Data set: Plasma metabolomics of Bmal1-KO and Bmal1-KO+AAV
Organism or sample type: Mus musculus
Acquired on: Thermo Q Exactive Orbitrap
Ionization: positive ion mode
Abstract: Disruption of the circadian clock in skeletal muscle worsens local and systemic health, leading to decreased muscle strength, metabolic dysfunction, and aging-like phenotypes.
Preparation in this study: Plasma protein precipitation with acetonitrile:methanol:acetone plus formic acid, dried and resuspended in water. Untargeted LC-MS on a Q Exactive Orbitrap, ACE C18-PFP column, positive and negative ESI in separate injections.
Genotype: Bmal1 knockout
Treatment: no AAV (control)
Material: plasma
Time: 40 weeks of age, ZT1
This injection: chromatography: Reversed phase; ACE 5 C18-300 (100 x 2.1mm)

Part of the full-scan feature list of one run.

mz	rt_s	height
89.507	4	2.0e8
88.510	4	1.3e7
90.009	4	1.1e7
285.893	4	2.2e6
288.890	4	1.6e6
121.966	4	1.1e6
110.020	4	3.8e8
98.512	4	3.6e8
141.958	4	1.6e8
182.985	4	1.3e8
113.964	4	7.7e7
111.020	4	7.3e7
99.512	4	4.0e7
110.522	4	3.2e7
154.990	4	3.1e7
98.014	4	3.0e7
112.018	4	3.0e7
109.522	4	3.0e7
109.023	4	2.4e7
97.515	4	2.3e7
99.014	4	2.0e7
159.969	4	1.6e7
100.510	4	1.6e7
144.982	4	1.6e7
406.747	4	1.5e7
77.999	4	1.4e7
90.507	4	1.4e7
140.961	4	1.4e7
418.747	4	1.2e7
89.009	4	1.2e7
181.988	4	1.2e7
172.956	4	1.0e7
139.963	4	9.5e6
180.989	4	8.6e6
146.980	4	7.9e6
186.980	4	6.0e6
111.522	4	5.9e6
112.967	4	5.8e6
434.228	4	5.4e6
328.914	4	5.2e6
91.505	4	5.2e6
131.929	4	4.9e6
111.968	4	4.8e6
113.017	4	4.5e6
131.974	4	3.9e6
138.995	4	3.6e6
478.328	4	3.1e6
286.891	4	3.0e6
139.987	4	3.0e6
117.028	4	2.9e6
140.995	4	2.8e6
145.954	4	2.8e6
136.966	4	2.6e6
300.919	4	2.5e6
100.014	4	2.4e6
406.249	4	2.3e6
112.520	4	2.1e6
152.994	4	2.1e6
318.886	4	2.1e6
101.509	4	2.1e6
153.993	4	1.9e6
432.761	4	1.8e6
200.995	4	1.8e6
114.964	4	1.7e6
131.533	4	1.7e6
431.754	4	1.6e6
158.972	4	1.6e6
338.340	4	1.6e6
77.501	4	1.6e6
213.982	4	1.6e6
100.011	4	1.5e6
117.959	4	1.5e6
124.087	4	1.4e6
72.937	4	1.4e6
305.898	4	1.3e6
327.917	4	1.3e6
86.506	4	1.2e6
359.166	4	1.2e6
335.165	4	1.1e6
138.980	4	1.1e6
155.974	4	1.1e6
420.762	4	1.0e6
145.971	4	1.0e6
171.959	4	1.0e6
78.999	4	1.0e6
142.991	4	1.0e6
168.987	4	1.0e6
758.568	4	3.5e6
782.567	4	3.1e6
108.518	4	2.2e6
111.519	4	1.9e6
418.249	4	1.3e6
83.061	4	1.2e6
369.350	4	1.1e6
87.005	4	1.8e6
102.034	4	2.2e6
94.045	4	1.1e6
171.992	4	7.3e6
130.966	5	7.4e6
148.977	5	2.7e6
